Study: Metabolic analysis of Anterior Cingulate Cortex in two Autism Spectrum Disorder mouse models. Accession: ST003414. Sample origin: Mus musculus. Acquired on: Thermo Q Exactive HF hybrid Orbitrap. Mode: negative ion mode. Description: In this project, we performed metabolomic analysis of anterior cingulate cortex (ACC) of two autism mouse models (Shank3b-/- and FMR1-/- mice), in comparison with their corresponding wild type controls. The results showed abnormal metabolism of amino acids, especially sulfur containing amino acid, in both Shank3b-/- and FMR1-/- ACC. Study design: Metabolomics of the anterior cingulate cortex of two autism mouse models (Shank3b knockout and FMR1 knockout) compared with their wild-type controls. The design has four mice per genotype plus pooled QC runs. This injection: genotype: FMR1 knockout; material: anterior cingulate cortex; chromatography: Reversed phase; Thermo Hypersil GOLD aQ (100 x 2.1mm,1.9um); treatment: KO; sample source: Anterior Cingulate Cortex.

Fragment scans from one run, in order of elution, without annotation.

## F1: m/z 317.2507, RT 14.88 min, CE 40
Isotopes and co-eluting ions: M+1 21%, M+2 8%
strong [>10%] at m/z 59.014 116.929 129.902 302.218 302.286 317.249.

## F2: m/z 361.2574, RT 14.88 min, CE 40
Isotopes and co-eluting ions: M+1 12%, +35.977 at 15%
strong [>10%] at m/z 105.018 255.234.
weak [<10%] at m/z 80.899 81.103 172.943 319.737.

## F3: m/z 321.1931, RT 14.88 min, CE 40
strong [>10%] at m/z 76.970 94.981 96.960 303.182 321.190.
weak [<10%] at m/z 134.995 150.990 287.151 302.305 305.162.

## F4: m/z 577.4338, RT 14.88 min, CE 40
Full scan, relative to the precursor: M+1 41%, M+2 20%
strong [>10%] at m/z 255.234 302.293.
weak [<10%] at m/z 66.011 78.975 96.032 187.202 410.094.

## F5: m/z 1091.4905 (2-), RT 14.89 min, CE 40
strong [>10%] at m/z 290.089 1091.487 1892.870.
weak [<10%] at m/z 256.240 351.385 510.987 638.097 763.881 1554.274 1739.413.

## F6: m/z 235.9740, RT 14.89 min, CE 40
strong [>10%] at m/z 59.014.
weak [<10%] at m/z 60.017 191.984 208.950 235.975.

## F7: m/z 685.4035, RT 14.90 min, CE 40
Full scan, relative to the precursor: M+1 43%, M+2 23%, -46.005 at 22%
strong [>10%] at m/z 363.149 381.160 423.117 441.128 625.380.
weak [<10%] at m/z 116.867 128.922 210.956 365.130 459.139.

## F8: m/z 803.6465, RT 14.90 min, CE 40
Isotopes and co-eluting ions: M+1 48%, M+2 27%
strong [>10%] at m/z 255.234.
weak [<10%] at m/z 547.405.

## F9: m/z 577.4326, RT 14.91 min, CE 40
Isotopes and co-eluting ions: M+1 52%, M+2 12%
strong [>10%] at m/z 255.234 302.292.
weak [<10%] at m/z 61.049 101.139 220.000 335.322.

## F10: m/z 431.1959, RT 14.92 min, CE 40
strong [>10%] at m/z 59.014 116.929 160.936 255.234 431.196.
weak [<10%] at m/z 90.933 142.925 255.264 360.184 404.170.

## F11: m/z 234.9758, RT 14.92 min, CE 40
strong [>10%] at m/z 59.014.
weak [<10%] at m/z 148.940 190.987 207.952 234.976.

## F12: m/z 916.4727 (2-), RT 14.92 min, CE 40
strong [>10%] at m/z 290.089 916.473 1542.855.
weak [<10%] at m/z 126.056 138.056 142.051 154.051 168.067 302.287 1543.841.

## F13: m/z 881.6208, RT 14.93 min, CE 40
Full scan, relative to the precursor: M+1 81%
strong [>10%] at m/z 363.149 381.160 625.383.
weak [<10%] at m/z 78.959 144.844 255.234 287.906 312.148 350.732 365.131.

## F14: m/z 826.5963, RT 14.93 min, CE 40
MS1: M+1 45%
strong [>10%] at m/z 174.838 255.233 256.237 281.250 302.307 305.250 331.264 506.323 556.336 600.006.

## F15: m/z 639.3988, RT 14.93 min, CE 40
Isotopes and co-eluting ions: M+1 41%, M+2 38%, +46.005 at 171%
strong [>10%] at m/z 363.150 395.175 639.401.
weak [<10%] at m/z 379.143 588.994.

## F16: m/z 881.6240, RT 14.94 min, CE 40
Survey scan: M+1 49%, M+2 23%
strong [>10%] at m/z 363.148 381.160 625.382.
weak [<10%] at m/z 67.047 78.960 156.113 255.235 302.291 451.003 635.263.

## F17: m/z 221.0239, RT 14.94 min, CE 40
strong [>10%] at m/z 89.002 221.024.
weak [<10%] at m/z 87.006 87.970 177.017 213.944.

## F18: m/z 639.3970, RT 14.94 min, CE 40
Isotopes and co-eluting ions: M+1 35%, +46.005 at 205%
strong [>10%] at m/z 363.149 395.175 639.397.
weak [<10%] at m/z 224.972 302.275 302.311 379.143.

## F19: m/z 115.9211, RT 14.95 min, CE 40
strong [>10%] at m/z 99.926 115.921.
weak [<10%] at m/z 100.926.

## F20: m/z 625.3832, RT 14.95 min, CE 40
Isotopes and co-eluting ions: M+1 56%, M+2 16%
strong [>10%] at m/z 363.150 381.160 625.382.
weak [<10%] at m/z 210.957 212.935 365.129 381.218 609.348.

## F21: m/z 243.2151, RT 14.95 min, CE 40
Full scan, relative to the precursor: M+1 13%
strong [>10%] at m/z 142.925 243.215.
weak [<10%] at m/z 89.043 138.121 139.834 141.929 159.930 227.184.

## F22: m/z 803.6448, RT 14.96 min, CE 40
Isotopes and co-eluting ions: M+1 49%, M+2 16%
strong [>10%] at m/z 255.234 281.250 506.325 507.327.
weak [<10%] at m/z 78.959 255.265 265.151 282.254 407.259 573.955.

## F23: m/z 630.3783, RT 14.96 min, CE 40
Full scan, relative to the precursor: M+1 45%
strong [>10%] at m/z 59.014 78.959 302.287 331.265 520.882 556.339.
weak [<10%] at m/z 251.084.

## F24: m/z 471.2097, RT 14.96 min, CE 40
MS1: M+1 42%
strong [>10%] at m/z 208.977 210.956 226.987 363.150 381.160 471.208.
weak [<10%] at m/z 147.135 212.935 244.998 455.177.

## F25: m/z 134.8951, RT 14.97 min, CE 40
strong [>10%] at m/z 134.895.
weak [<10%] at m/z 99.926 120.977.

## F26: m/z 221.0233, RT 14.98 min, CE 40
strong [>10%] at m/z 221.024.
weak [<10%] at m/z 87.007 89.002 127.116 203.014.

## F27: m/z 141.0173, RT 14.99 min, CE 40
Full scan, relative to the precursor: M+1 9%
strong [>10%] at m/z 53.542 59.014 78.320 78.692.

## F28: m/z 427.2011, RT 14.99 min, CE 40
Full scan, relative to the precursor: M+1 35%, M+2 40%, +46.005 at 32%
strong [>10%] at m/z 113.926 168.964 182.979 395.175 427.201.
weak [<10%] at m/z 200.989 302.294 363.148 379.142 411.172.

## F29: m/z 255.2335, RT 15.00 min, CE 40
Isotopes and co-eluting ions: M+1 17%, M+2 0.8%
strong [>10%] at m/z 255.234.
weak [<10%] at m/z 63.808.

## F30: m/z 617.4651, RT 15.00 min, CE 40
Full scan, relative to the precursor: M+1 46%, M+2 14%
strong [>10%] at m/z 281.249.

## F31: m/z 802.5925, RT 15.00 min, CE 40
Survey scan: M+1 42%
strong [>10%] at m/z 281.249 506.326.
weak [<10%] at m/z 65.944 70.060 78.959 224.069 281.214 281.286 302.308.

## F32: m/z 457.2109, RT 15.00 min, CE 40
strong [>10%] at m/z 59.014 175.023 281.249 302.303 457.211.
weak [<10%] at m/z 90.934 149.117.

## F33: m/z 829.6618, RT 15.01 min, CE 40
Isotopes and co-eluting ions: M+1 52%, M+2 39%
strong [>10%] at m/z 281.249.
weak [<10%] at m/z 302.308 547.404.

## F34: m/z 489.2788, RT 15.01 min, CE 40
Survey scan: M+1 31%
strong [>10%] at m/z 133.009 283.111.
weak [<10%] at m/z 80.021 131.014 161.923 267.079 300.076 302.309 353.759 374.986.

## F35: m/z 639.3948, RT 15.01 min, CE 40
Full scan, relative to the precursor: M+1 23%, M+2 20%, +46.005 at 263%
strong [>10%] at m/z 281.250 363.150 395.175 639.399.
weak [<10%] at m/z 90.081 224.972 303.181 379.142 425.769 626.669.

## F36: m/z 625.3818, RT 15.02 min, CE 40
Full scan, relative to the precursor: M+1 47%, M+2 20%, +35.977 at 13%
strong [>10%] at m/z 363.150 381.160 625.383.
weak [<10%] at m/z 210.957 302.283 365.128 381.218 609.351.

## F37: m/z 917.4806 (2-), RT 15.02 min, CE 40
strong [>10%] at m/z 290.089 917.479 1544.866 1545.873.
weak [<10%] at m/z 142.051 154.051 291.093 302.301 1284.174 1543.866.

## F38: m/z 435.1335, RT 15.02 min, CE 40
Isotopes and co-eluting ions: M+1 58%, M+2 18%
strong [>10%] at m/z 78.959 115.921 130.944 152.996 233.911 237.870 265.939 302.298 435.134.
weak [<10%] at m/z 236.862.

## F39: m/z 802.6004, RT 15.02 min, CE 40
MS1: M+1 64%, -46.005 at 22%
strong [>10%] at m/z 78.959 281.249 506.326.
weak [<10%] at m/z 59.996 224.071 302.301 393.285.

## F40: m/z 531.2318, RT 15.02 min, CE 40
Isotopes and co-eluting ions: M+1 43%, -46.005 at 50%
strong [>10%] at m/z 129.906 175.021 208.975 226.988 257.187 302.270 302.303 381.158 471.206.

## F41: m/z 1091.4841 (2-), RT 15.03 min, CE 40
strong [>10%] at m/z 281.249 282.254 283.264 290.088 793.561 794.563 1091.489 1891.867 1892.850 1893.854.

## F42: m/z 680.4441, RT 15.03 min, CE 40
strong [>10%] at m/z 59.014 281.250 282.252 302.278 680.444.
weak [<10%] at m/z 209.069 270.219 302.310 415.087 571.706.

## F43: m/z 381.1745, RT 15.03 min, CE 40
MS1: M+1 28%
strong [>10%] at m/z 59.014 99.926 115.921 116.929 381.174.
weak [<10%] at m/z 100.934 363.150.

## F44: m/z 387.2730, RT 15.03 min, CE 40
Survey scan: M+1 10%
strong [>10%] at m/z 104.021 105.018 116.929 281.249.
weak [<10%] at m/z 165.205 179.192 282.253 302.282 302.315 343.142.

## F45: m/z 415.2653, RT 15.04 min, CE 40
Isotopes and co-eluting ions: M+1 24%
strong [>10%] at m/z 132.013 133.010 281.249 282.253.
weak [<10%] at m/z 302.273 415.264.

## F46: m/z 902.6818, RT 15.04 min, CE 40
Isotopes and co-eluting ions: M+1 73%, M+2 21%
strong [>10%] at m/z 281.249 282.253 902.682.
weak [<10%] at m/z 86.870 153.824 194.164 302.311 430.906 455.310.

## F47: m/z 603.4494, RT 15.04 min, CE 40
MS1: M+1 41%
strong [>10%] at m/z 281.249.
weak [<10%] at m/z 84.109 123.936 159.101 270.007 302.280 302.314 463.416.

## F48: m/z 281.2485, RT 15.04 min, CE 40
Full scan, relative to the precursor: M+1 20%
strong [>10%] at m/z 281.249.
weak [<10%] at m/z 281.175 281.190 281.344.

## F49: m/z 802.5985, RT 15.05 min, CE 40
strong [>10%] at m/z 78.959 281.250 506.325.
weak [<10%] at m/z 129.115 133.887 241.097 302.299.

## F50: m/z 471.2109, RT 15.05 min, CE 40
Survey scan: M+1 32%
strong [>10%] at m/z 208.977 210.956 226.987 363.150 381.160 471.212.
weak [<10%] at m/z 212.936 302.313 365.128 455.180.

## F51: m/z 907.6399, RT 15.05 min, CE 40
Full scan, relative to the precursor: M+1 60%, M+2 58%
strong [>10%] at m/z 281.250 363.149 381.160 625.382.
weak [<10%] at m/z 210.957 313.276 347.120 365.128 688.770 792.060.

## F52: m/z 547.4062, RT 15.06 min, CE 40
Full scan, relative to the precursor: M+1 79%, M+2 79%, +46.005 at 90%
strong [>10%] at m/z 303.182 547.405.
weak [<10%] at m/z 74.991 134.995 136.974 149.010 287.152 303.142 321.192 531.374.

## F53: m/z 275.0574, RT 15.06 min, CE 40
strong [>10%] at m/z 130.018 131.014 142.925 144.033 145.030 171.787 216.069 228.930 242.946 275.059.

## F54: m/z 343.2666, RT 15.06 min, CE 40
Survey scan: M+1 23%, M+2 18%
strong [>10%] at m/z 99.926 109.885 115.921 173.943 174.953 176.896 177.903 302.296.

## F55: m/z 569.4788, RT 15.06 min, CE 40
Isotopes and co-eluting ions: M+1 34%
strong [>10%] at m/z 78.959 109.896 152.996 281.249 302.268 302.304 325.020 405.866.

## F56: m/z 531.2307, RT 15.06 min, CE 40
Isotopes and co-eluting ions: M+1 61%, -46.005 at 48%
strong [>10%] at m/z 91.944 112.072 117.852 127.087 226.988 302.274 302.314 381.154 440.445 471.207.

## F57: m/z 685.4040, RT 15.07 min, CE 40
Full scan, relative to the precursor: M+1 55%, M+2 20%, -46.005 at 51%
strong [>10%] at m/z 363.150 381.160 423.113 441.131 625.382.
weak [<10%] at m/z 210.956 331.262 365.128 381.110 625.159.

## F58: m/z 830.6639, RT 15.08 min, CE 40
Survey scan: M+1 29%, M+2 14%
strong [>10%] at m/z 281.249 282.252.
weak [<10%] at m/z 75.044 137.942 154.182 281.213 302.276 548.406.

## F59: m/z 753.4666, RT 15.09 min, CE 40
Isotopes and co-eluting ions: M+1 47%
strong [>10%] at m/z 182.788 208.976 210.956 226.987 302.307 339.310 373.102 381.159 471.207 504.585.

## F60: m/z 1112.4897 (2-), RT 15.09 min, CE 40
strong [>10%] at m/z 197.307 281.251 290.090 302.291 331.265 608.335 1112.490 1658.881 1933.852.

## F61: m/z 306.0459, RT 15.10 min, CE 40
strong [>10%] at m/z 174.025 288.035 292.869 302.291.

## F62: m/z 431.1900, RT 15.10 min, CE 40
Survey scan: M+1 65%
strong [>10%] at m/z 59.014 99.926 101.138 115.921 116.929 142.925 160.936.
weak [<10%] at m/z 167.912 286.319.

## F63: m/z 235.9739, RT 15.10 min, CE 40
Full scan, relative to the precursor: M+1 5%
strong [>10%] at m/z 59.014.
weak [<10%] at m/z 60.017 191.985 208.952 235.974.

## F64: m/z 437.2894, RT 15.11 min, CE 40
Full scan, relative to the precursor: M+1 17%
strong [>10%] at m/z 78.959 105.018 152.996 331.264.
weak [<10%] at m/z 113.985 116.846 259.003 416.892.

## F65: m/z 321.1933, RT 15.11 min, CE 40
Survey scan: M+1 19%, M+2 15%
strong [>10%] at m/z 76.970 303.182 321.192.
weak [<10%] at m/z 94.981 134.995 150.989 287.152 302.273 304.182 305.160.

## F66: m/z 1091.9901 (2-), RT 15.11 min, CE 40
strong [>10%] at m/z 290.089 302.298 1091.986 1892.870 1893.871 1894.868.
weak [<10%] at m/z 281.252 637.098 638.104 639.102.

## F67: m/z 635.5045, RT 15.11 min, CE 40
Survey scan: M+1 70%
strong [>10%] at m/z 59.014 126.907 172.941 281.248 302.294 331.264 635.499.

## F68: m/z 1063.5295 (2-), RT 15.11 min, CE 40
strong [>10%] at m/z 290.088 581.186 917.479 917.982 918.481 1544.861 1545.865 1546.871 1836.948.
weak [<10%] at m/z 1858.400.

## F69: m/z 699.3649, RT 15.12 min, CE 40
strong [>10%] at m/z 71.952 72.953 78.959 99.852 142.047 395.176 455.142 639.404 699.362.

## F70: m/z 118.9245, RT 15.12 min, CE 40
strong [>10%] at m/z 118.925.
weak [<10%] at m/z 56.088 99.926 101.924.

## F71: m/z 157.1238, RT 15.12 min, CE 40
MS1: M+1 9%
strong [>10%] at m/z 114.934 157.124.

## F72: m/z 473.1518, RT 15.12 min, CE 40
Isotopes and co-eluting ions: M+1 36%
strong [>10%] at m/z 228.930 302.278 423.116 473.152.
weak [<10%] at m/z 81.087 237.080 353.716 405.792.

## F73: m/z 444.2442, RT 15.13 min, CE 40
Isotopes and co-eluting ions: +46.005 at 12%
strong [>10%] at m/z 302.309 444.244.
weak [<10%] at m/z 80.965 172.937 221.005 302.268 304.213.

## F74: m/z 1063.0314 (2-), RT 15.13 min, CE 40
strong [>10%] at m/z 290.089 302.287 581.182 917.487 917.984 918.493 1544.876 1545.879 1546.835.
weak [<10%] at m/z 208.933.

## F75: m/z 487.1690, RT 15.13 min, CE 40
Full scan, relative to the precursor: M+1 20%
strong [>10%] at m/z 117.977 130.018 228.929 271.293 302.286 346.189 370.001 397.071 455.139 487.167.

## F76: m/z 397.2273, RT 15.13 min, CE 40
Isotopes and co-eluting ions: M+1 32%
strong [>10%] at m/z 59.014 80.966 87.944 101.135 106.006 119.869 222.081 302.954 370.879.

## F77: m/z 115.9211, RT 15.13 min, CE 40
strong [>10%] at m/z 99.926 115.921.
weak [<10%] at m/z 100.926.

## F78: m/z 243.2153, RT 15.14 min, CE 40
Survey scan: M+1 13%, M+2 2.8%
strong [>10%] at m/z 142.925 227.184 243.215.
weak [<10%] at m/z 89.043 101.043 136.108 141.929 152.081.

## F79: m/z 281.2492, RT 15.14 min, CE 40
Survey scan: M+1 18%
strong [>10%] at m/z 281.249.
weak [<10%] at m/z 59.014.

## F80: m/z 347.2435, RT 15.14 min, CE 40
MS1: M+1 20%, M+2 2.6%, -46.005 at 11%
strong [>10%] at m/z 59.014 91.795 126.526 161.523 162.456 216.158 236.416 245.103 247.405.

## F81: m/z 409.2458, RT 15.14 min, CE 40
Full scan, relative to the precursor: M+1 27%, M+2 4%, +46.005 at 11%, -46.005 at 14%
strong [>10%] at m/z 59.014 78.959 96.960 152.997 302.276 349.226.
weak [<10%] at m/z 81.912 105.870 130.077 133.009.

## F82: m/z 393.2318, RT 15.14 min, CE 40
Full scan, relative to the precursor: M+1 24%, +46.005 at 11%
strong [>10%] at m/z 149.010 167.020 303.183 379.215 393.233.
weak [<10%] at m/z 147.025 302.303 377.203.

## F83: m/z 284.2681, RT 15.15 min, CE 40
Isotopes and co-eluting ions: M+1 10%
strong [>10%] at m/z 284.268.
weak [<10%] at m/z 57.676 117.511 121.792 122.704 166.687 199.853.

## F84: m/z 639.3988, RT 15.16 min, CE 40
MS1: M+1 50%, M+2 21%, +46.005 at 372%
strong [>10%] at m/z 363.150 395.175 639.398.
weak [<10%] at m/z 50.967 199.781 224.972 302.306 379.147 411.267 623.362.

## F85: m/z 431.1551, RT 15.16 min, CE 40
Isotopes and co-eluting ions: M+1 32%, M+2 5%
strong [>10%] at m/z 99.926 116.929 142.926 160.936 302.288 343.142 387.149 431.153.
weak [<10%] at m/z 187.044 410.139.

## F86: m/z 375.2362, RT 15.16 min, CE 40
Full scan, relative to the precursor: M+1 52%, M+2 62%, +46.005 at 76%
strong [>10%] at m/z 130.018 131.014 302.305.
weak [<10%] at m/z 53.922 134.173.

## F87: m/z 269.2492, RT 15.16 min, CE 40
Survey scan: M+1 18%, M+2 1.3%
strong [>10%] at m/z 269.249.
weak [<10%] at m/z 269.012 269.160 269.320.

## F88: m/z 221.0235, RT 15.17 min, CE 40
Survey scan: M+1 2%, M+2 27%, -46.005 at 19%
strong [>10%] at m/z 89.003 221.024.
weak [<10%] at m/z 56.998 87.007 88.006 93.073 108.912 177.016 203.013.

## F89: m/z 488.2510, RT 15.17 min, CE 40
strong [>10%] at m/z 84.998 130.018 131.014 149.129 302.278 356.232 357.224 444.245 470.242 488.251.

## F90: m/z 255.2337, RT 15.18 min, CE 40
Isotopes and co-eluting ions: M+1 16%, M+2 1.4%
strong [>10%] at m/z 255.234.
weak [<10%] at m/z 255.171 255.183 255.301.

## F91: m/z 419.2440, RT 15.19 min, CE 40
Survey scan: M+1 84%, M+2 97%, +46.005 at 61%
strong [>10%] at m/z 61.993 69.608 72.119 78.654 92.207 128.576 131.015 175.022 234.534 274.440.

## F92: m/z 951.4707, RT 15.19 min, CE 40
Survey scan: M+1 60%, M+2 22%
strong [>10%] at m/z 78.959 152.997 213.815 283.265 302.280 536.460 792.333 951.471.

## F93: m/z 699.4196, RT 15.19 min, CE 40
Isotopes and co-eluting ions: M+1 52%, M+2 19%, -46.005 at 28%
strong [>10%] at m/z 117.066 302.293 395.174 423.115 455.142 639.395.

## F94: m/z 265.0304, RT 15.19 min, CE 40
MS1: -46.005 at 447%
strong [>10%] at m/z 96.960 133.010 221.024 265.032.
weak [<10%] at m/z 131.014 132.013 247.019.

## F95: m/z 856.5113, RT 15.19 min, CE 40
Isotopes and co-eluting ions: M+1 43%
strong [>10%] at m/z 78.959 152.997 283.265 302.302 486.995 497.567 856.502.

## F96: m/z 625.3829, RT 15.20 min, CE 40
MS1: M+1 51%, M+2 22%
strong [>10%] at m/z 363.150 381.160 625.382.
weak [<10%] at m/z 210.957 302.284 365.129 609.354.

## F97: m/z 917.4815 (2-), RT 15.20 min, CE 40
strong [>10%] at m/z 290.089 917.481 1544.864.
weak [<10%] at m/z 126.057 138.056 142.051 154.052 302.283 581.187 1545.879.

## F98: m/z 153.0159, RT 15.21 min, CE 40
strong [>10%] at m/z 78.959 133.010 153.016.
weak [<10%] at m/z 134.009.

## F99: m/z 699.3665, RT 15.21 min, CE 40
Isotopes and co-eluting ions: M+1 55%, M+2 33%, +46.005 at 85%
strong [>10%] at m/z 126.912 129.890 157.812 205.074 281.249 395.173 418.827 455.141 540.235 699.360.

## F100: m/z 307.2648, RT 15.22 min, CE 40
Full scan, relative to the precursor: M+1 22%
strong [>10%] at m/z 307.265.
weak [<10%] at m/z 302.279.
